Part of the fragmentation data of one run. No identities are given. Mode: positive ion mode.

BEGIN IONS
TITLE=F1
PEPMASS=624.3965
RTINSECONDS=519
309.2874 20
310.2908 5
393.9814 2
413.9886 1
415.9816 1
456.0006 2
476.0061 2
478.0023 4
540.0213 10
541.0244 1
558.0336 4
622.0460 100
624.3945 65
END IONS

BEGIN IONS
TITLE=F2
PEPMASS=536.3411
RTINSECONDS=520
121.1068 2
133.0889 2
135.1220 3
149.1391 2
177.1183 2
265.2615 3
283.2697 3
309.2878 39
310.2896 8
365.1159 3
533.3028 2
534.3348 2
536.3392 100
END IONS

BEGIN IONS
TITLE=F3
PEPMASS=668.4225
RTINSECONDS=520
89.0623 4
133.0897 8
166.0956 3
177.1152 4
184.0791 13
309.2875 100
310.2905 25
311.2977 7
349.1952 3
393.2191 3
602.3799 14
602.8801 13
603.3707 4
610.8638 3
622.0422 6
624.3901 6
668.4216 96
END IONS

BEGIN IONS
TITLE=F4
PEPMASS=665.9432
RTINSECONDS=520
89.0642 4
133.0896 9
144.0824 5
166.0935 5
184.0801 6
185.0819 3
221.1424 4
265.2574 3
309.2877 100
310.2903 21
311.3003 3
349.1944 5
393.2166 4
437.2440 4
580.3586 4
602.3788 16
602.8810 14
610.3596 3
622.0469 8
624.8871 3
END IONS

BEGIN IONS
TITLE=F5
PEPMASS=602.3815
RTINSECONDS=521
89.0637 1
99.0476 1
133.0905 1
265.2617 1
309.2879 27
310.2909 7
311.2952 1
391.2056 1
393.2196 1
435.2306 1
479.2594 1
599.3734 1
599.8733 1
602.3806 100
END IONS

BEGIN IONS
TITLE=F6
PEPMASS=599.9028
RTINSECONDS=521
87.0482 1
89.0632 4
95.0902 1
99.0480 2
111.0479 2
133.0904 6
135.1217 2
155.0744 1
177.1165 2
247.2481 1
265.2604 3
309.2875 100
310.2909 20
311.2939 3
349.1934 2
391.2057 1
393.2216 2
435.2329 2
437.2478 2
463.2672 1
479.2592 2
523.2870 2
END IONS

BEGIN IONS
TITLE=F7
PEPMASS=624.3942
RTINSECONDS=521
309.2875 6
310.2904 2
393.9811 2
413.9872 1
415.9841 1
455.9992 2
476.0056 2
478.0026 4
540.0209 11
541.0231 1
558.0325 3
622.0462 100
624.3937 16
END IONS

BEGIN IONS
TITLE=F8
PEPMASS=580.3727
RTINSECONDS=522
89.0631 1
99.0479 1
133.0894 2
135.1219 1
177.1178 1
265.2603 1
309.2877 30
310.2911 8
311.2934 1
349.1938 1
435.2347 1
479.2594 1
577.3606 1
577.8598 1
578.3612 1
580.3666 100
END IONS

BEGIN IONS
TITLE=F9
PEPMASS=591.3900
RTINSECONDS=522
89.0635 5
99.0482 3
121.1048 2
133.0908 6
135.1202 3
144.0833 2
149.1358 2
177.1220 3
247.2453 1
309.2877 100
310.2913 26
311.2963 2
349.1901 2
393.2207 2
437.2492 1
479.2625 2
558.3572 6
558.8587 4
559.3527 2
588.3525 3
588.8577 3
589.3594 2
END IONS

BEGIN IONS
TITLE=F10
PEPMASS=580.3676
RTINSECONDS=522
89.0632 1
99.0474 1
111.0485 1
121.1061 1
133.0890 1
265.2624 1
309.2871 26
310.2907 6
311.2943 1
349.1927 1
391.2042 1
393.2203 1
435.2340 1
479.2598 1
577.3577 1
577.8571 1
580.3671 100
END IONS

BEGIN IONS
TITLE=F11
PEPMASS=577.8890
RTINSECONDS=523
89.0634 3
99.0475 2
111.0479 2
121.1045 2
133.0898 6
135.1221 2
155.0750 2
177.1176 2
247.2482 2
265.2610 3
305.1652 2
309.2877 100
310.2917 22
311.2946 2
347.1762 1
349.1931 2
391.2033 3
393.2215 2
435.2329 2
437.2466 1
479.2615 2
565.3000 2
END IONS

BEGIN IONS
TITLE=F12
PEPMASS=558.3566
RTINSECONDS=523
89.0639 1
95.0892 1
99.0475 1
111.0487 1
121.1048 1
133.0896 1
135.1210 1
265.2607 1
309.2878 31
310.2917 7
311.2927 1
435.2322 1
555.3427 2
555.8444 1
556.3472 1
558.3533 100
END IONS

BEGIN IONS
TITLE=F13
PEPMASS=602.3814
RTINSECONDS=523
89.0631 4
95.0875 2
109.1034 1
121.1080 1
133.0906 9
135.1212 1
144.0806 2
166.0957 3
177.1176 3
188.1093 1
247.2497 2
265.2631 2
309.2881 100
310.2911 20
311.2946 4
349.1938 3
353.3142 1
393.2227 3
437.2491 2
536.3367 1
559.3706 1
602.3812 46
END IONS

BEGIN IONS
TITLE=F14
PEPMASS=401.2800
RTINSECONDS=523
135.0851 3
151.0423 2
161.0649 6
163.0439 23
164.0465 3
175.0797 5
176.0819 2
181.0559 3
185.0662 2
203.0760 100
204.0798 15
209.0858 4
219.1074 68
220.1116 9
221.0869 90
222.0914 12
259.1400 21
260.1464 4
275.1396 3
275.1725 7
277.1515 72
278.1540 13
END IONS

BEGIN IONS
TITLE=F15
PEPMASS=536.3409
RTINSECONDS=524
83.0888 1
89.0633 2
95.0894 1
97.1061 1
99.0477 1
109.1051 1
111.0480 1
121.1047 1
133.0900 2
135.1212 1
177.1172 1
265.2581 1
309.2878 42
310.2909 9
311.2958 1
391.2060 1
435.2340 1
521.2722 1
533.3292 2
533.8315 2
534.3339 1
536.3396 100
END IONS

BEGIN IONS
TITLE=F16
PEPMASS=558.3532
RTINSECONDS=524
89.0640 2
95.0887 1
99.0476 1
109.1055 1
121.1053 1
133.0900 2
135.1212 1
149.1358 1
265.2620 1
309.2873 38
310.2919 9
311.2946 1
349.1963 1
391.2059 1
393.2224 1
435.2323 1
437.2484 1
479.2578 1
555.3450 3
555.8460 1
558.3533 100
END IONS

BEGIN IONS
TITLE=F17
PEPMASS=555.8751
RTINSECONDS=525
87.0482 1
89.0637 3
109.1035 2
121.1057 2
133.0897 5
135.1204 4
177.1158 2
261.1398 1
265.2587 3
309.2879 100
310.2909 20
311.2937 2
349.1926 2
391.2050 2
393.2186 2
435.2327 1
479.2621 1
521.2703 1
533.3284 1
END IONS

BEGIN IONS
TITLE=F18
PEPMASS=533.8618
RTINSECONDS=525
83.0904 2
89.0627 4
95.0882 2
99.0492 3
109.1047 3
111.0471 1
121.1041 3
133.0900 4
135.1217 3
149.1365 2
247.2498 2
265.2618 3
309.2876 100
310.2906 20
311.2980 3
347.1796 2
349.1935 2
375.2134 2
391.2037 2
393.2182 2
435.2328 3
521.2693 1
END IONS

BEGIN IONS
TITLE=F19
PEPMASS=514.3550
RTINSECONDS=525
83.0894 2
87.0474 2
89.0631 4
95.0889 2
97.1040 2
99.0470 2
109.1056 2
111.0481 3
121.1036 3
129.0597 2
131.0752 1
133.0908 5
135.1216 3
155.0749 2
216.0895 1
265.2600 3
309.2880 100
310.2909 24
311.2931 3
511.3174 8
511.8183 5
512.3192 2
END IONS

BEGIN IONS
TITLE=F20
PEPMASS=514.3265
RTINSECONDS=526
81.0750 1
87.0480 1
89.0626 1
95.0892 2
97.1056 1
99.0483 1
109.1057 1
111.0493 1
121.1039 2
133.0900 2
135.1187 1
149.1373 1
251.0871 1
265.2596 2
309.2879 44
310.2917 10
311.2939 2
477.2448 1
511.3138 4
511.8182 4
512.3214 1
514.3260 100
END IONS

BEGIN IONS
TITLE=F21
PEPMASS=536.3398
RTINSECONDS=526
89.0637 6
95.0898 1
99.0466 1
109.1041 2
121.1053 2
123.1203 1
133.0903 9
135.1213 2
149.1379 2
177.1175 2
265.2599 2
305.1679 1
309.2876 100
310.2907 22
311.2961 3
393.2180 1
437.2524 1
533.3293 2
533.8290 1
536.3392 68
END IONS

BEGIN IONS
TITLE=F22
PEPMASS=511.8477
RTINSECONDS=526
81.0732 2
87.0483 3
89.0623 3
95.0899 4
97.1055 2
99.0482 4
107.0890 2
109.1065 3
111.1215 2
133.0896 6
135.1205 3
177.1151 2
238.1041 2
247.2466 2
265.2573 5
309.1978 2
309.2871 100
310.2892 21
311.2947 3
391.2080 3
455.3423 3
477.2422 2
END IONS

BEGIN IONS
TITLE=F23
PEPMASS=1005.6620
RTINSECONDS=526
89.0636 1
133.0897 1
177.1175 1
309.2869 11
310.2913 7
311.2929 1
1001.7100 2
1002.7106 1
1005.6609 100
END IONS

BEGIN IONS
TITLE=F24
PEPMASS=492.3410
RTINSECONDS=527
89.0635 6
95.0893 4
99.0477 4
111.0479 3
121.1054 4
133.0906 3
135.1196 3
161.0705 3
203.0799 3
204.0889 4
216.0866 3
247.2512 3
251.0875 4
265.2579 3
277.1019 4
309.2873 100
310.2890 21
311.2947 3
321.1315 3
489.3032 17
489.8045 14
490.3069 7
END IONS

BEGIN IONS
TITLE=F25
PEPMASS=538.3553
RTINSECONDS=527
89.0639 1
95.0906 1
109.1042 1
121.1051 1
133.0900 2
135.1211 1
144.0813 1
177.1182 1
265.2606 1
305.1666 1
309.2872 39
310.2909 10
311.2952 1
349.1939 1
393.2191 1
437.2493 1
525.3029 1
535.3438 1
535.8447 1
536.3399 2
536.8466 1
538.3553 100
END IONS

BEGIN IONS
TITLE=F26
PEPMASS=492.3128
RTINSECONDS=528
87.0502 2
89.0631 6
95.0898 3
99.0455 2
102.0714 2
121.1059 2
133.0906 6
135.1204 4
216.0832 2
251.0861 2
260.1152 3
265.2603 3
282.1333 2
304.1447 2
309.1849 2
309.2884 100
310.2889 22
311.2928 3
489.3005 8
489.8066 7
490.3008 2
492.3138 75
END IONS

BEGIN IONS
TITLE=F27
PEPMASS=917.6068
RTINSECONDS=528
309.2878 5
310.2906 4
311.2932 1
913.6528 1
914.6577 1
917.6068 100
END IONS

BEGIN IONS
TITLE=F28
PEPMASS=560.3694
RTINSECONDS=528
89.0610 2
111.0506 2
113.0649 1
121.1040 1
133.0885 3
135.1208 2
144.0779 1
309.2875 55
310.2907 12
349.1920 2
353.3152 1
470.2966 1
535.3478 1
558.3533 100
558.8561 54
560.3687 58
END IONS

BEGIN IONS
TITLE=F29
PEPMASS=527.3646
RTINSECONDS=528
89.0636 5
95.0925 1
107.0906 2
109.1064 1
111.1194 2
121.1045 3
133.0910 4
135.1204 2
144.0809 2
149.1367 2
177.1139 1
305.1595 2
309.2872 100
310.2899 25
311.2926 3
349.1976 3
353.3163 1
393.2197 4
437.2517 3
494.3283 2
525.2930 2
END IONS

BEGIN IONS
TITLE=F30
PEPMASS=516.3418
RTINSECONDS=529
83.0878 1
89.0649 1
95.0889 1
109.1061 1
121.1054 1
123.1227 1
133.0896 2
135.1217 1
177.1164 1
265.2589 1
309.2876 40
310.2912 9
311.2932 1
349.1959 1
393.2200 1
437.2466 1
481.2759 1
513.3320 2
513.8327 2
514.3300 2
514.8228 1
516.3420 100
END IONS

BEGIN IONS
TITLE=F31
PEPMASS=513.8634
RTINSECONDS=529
83.0906 2
89.0644 3
95.0888 3
107.0887 2
109.1045 3
121.1056 2
133.0905 6
135.1199 4
144.0816 2
174.0773 2
177.1189 2
196.0903 2
247.2482 2
265.2589 4
305.1646 2
309.2876 100
310.2909 21
311.2965 2
349.1925 2
393.2214 2
437.2486 2
481.2729 2
END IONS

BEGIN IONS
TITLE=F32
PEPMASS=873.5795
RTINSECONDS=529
309.2877 4
310.2908 3
311.2964 1
873.5794 100
END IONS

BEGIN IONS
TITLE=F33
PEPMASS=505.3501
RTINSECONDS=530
81.0739 4
89.0639 5
93.0735 3
97.1031 3
109.1044 3
111.1220 2
121.1079 4
133.0904 7
135.1179 4
149.1374 3
166.0946 2
177.1176 7
265.2612 3
309.2875 100
310.2899 25
311.2947 3
349.1941 4
365.1131 3
393.2230 4
437.2380 3
481.2773 3
END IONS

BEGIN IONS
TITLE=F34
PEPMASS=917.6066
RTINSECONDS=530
89.0644 3
133.0905 12
175.1018 1
177.1178 7
221.1417 2
265.1703 1
291.2791 1
309.2094 1
309.2877 100
310.2907 23
311.2941 2
335.3061 2
353.3165 4
441.3690 2
829.5516 1
899.6526 4
900.6589 3
917.6069 35
END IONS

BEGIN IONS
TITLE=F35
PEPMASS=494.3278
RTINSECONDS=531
81.0697 1
89.0634 3
95.0895 1
121.1043 2
133.0912 1
135.1194 2
149.1358 1
177.1158 1
196.0912 2
218.1040 1
233.0750 1
240.1202 1
265.2578 2
309.2873 33
310.2915 7
311.2901 1
393.2243 1
491.3203 2
491.8201 3
492.3179 2
492.8185 1
494.3268 100
END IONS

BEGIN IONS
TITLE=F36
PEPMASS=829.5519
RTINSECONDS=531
309.2872 2
310.2899 2
311.2941 1
829.5509 100
END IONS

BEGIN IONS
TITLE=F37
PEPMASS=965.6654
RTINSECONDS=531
89.0628 1
133.0906 1
177.1174 1
309.2874 10
310.2907 9
311.2933 1
353.3174 1
829.5482 1
961.6361 7
961.7087 2
962.6372 8
963.6389 3
965.6646 100
END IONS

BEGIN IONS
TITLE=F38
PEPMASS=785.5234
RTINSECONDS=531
184.0787 4
309.2870 1
310.2899 1
785.5235 100
END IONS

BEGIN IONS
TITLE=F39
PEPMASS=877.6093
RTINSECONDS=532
133.0904 1
309.2870 5
310.2901 5
311.2937 1
873.6559 1
874.5813 1
874.6567 1
877.6090 100
END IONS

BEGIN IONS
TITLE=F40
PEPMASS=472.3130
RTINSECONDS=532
95.0931 11
133.0885 8
161.0685 12
174.0724 13
218.1020 10
240.1195 9
265.2589 9
309.2887 85
310.2925 12
469.3054 24
469.8052 20
470.3062 9
472.3127 100
END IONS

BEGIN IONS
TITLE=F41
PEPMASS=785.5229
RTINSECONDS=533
184.0789 18
185.0800 1
309.2875 8
310.2916 2
365.1147 1
603.5562 1
604.5610 1
605.5646 1
767.5692 1
785.5243 100
END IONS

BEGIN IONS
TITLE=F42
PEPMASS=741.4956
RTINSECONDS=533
309.2867 1
310.2907 1
741.4962 100
END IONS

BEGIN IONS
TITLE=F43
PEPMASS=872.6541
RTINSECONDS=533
89.0635 4
133.0898 10
177.1166 5
221.1450 1
291.2749 1
309.2870 100
310.2900 22
311.2941 2
335.3048 2
353.3149 3
441.3689 2
855.6257 3
856.6311 2
872.6534 14
END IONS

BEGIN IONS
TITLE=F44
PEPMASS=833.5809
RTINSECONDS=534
133.0889 1
309.2867 5
310.2897 5
311.2929 1
830.5527 1
833.5814 100
END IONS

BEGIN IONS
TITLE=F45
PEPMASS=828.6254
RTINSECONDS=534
89.0635 3
133.0898 10
177.1168 4
221.1448 1
291.2758 1
309.2868 100
310.2899 23
311.2935 3
335.3034 1
353.3132 3
441.3692 1
811.5975 4
812.6023 2
828.6249 11
END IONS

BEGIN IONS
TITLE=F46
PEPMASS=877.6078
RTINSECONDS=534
133.0905 1
134.0942 1
177.1154 1
309.2858 9
310.2904 9
311.2924 2
353.3208 1
365.1137 1
873.5760 29
874.5801 49
875.5814 16
877.6075 100
END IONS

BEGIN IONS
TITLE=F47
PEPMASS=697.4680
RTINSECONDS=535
310.2909 1
365.1162 1
395.2892 1
697.4676 100
END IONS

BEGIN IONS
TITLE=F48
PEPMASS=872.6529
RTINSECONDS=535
87.0480 1
89.0648 2
111.0472 1
133.0898 10
134.0944 1
177.1158 4
184.0778 1
221.1433 1
291.2733 1
309.2867 100
310.2902 38
311.2923 6
335.3046 1
353.3136 2
852.5994 2
856.6279 1
868.6262 1
869.6273 5
870.6291 3
872.6450 3
END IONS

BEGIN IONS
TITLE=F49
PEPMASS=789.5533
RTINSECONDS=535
184.0782 1
309.2863 4
310.2898 4
311.2922 1
786.5248 1
787.5293 1
789.5535 100
END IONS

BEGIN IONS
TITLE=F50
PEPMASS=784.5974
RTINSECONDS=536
89.0630 3
133.0895 8
177.1170 4
184.0783 4
291.2760 1
309.2865 100
310.2898 22
311.2928 2
335.3030 1
353.3130 3
441.3686 1
767.5689 3
768.5755 1
784.5961 7
END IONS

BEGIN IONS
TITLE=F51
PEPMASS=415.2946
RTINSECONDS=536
151.0428 3
163.0421 15
164.0471 2
175.0438 6
175.0794 4
181.0533 3
193.0569 3
207.1057 3
217.0907 43
218.0956 7
219.1067 67
220.1081 11
223.1029 3
235.1024 100
236.1059 17
273.1562 4
275.1711 8
276.1695 2
289.1512 4
291.1666 56
292.1711 9
359.2299 2
END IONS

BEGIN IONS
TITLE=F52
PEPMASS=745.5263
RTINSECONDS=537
309.2868 2
310.2891 2
311.2921 1
742.4986 1
745.5259 100
END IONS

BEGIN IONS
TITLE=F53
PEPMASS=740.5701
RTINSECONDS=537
89.0639 4
133.0898 7
177.1170 3
309.2865 100
310.2899 21
311.2916 2
335.3021 1
353.3139 2
723.5446 3
724.5466 1
740.5701 4
END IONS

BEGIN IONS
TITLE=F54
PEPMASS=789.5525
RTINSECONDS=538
125.0035 1
184.0774 53
185.0804 3
309.2793 1
310.2937 2
339.3030 1
352.2928 1
365.1139 1
603.5439 4
604.5544 1
605.5669 12
606.5664 5
607.5697 1
785.5223 34
786.5251 100
786.6230 5
787.5270 32
787.6176 4
789.5533 25
END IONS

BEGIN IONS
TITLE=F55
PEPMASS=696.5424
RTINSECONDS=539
89.0629 3
133.0895 5
177.1154 2
265.2600 1
309.2866 100
310.2899 24
311.2934 1
335.3042 1
353.3145 2
679.5236 2
693.4344 2
696.5425 2
END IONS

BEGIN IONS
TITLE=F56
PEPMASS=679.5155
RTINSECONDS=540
184.0785 10
309.2862 100
310.2892 26
311.2961 5
END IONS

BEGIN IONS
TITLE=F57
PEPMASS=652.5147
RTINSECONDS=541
89.0632 3
117.0405 2
133.0893 3
177.1124 1
184.0775 7
185.0828 1
309.2862 100
310.2906 24
311.2888 1
365.0985 1
635.4924 1
649.4498 1
END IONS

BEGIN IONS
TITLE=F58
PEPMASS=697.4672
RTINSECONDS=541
184.0789 4
207.0854 3
309.2855 13
310.2885 8
339.2000 3
341.3162 4
357.1978 3
359.2040 3
431.2415 4
622.0357 3
694.4402 11
695.4284 4
697.4664 100
END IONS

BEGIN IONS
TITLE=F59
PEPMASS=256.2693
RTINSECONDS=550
69.0748 3
70.0690 3
83.0876 6
84.0845 11
97.1037 6
98.0994 5
238.2582 17
256.2694 100
END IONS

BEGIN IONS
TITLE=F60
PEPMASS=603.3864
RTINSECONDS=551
309.2867 12
311.3019 21
312.3001 5
365.1132 19
603.3859 100
END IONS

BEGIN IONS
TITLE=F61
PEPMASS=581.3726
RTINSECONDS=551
133.0904 2
309.2880 3
310.2885 1
311.3019 15
312.3044 5
365.1156 2
558.0209 3
581.3721 100
END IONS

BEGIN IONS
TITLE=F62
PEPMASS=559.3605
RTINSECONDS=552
99.0469 1
309.2820 2
311.3030 15
312.3051 5
365.1154 2
559.3578 100
END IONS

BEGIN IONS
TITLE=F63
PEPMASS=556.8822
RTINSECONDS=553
309.2917 11
311.3008 100
END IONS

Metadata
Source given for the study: food fermentation metagenome
Instrument: maXis
Study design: Untargeted LC-MS/MS metabolomics of a plate of fermented food samples (pickles, yogurt, tempeh, miso, bread, chocolate, salami and others) from the Global FoodOmics project. Samples are ethanol extracts with no designed treatment comparison; foods differ by type.
Preparation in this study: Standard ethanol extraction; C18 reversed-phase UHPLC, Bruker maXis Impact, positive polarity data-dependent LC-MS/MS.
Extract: ethanol
Method: maXis Impact, C18 RP-UHPLC, positive mode LC-MS/MS
Title: GFOP - Food - Plate4 fermented
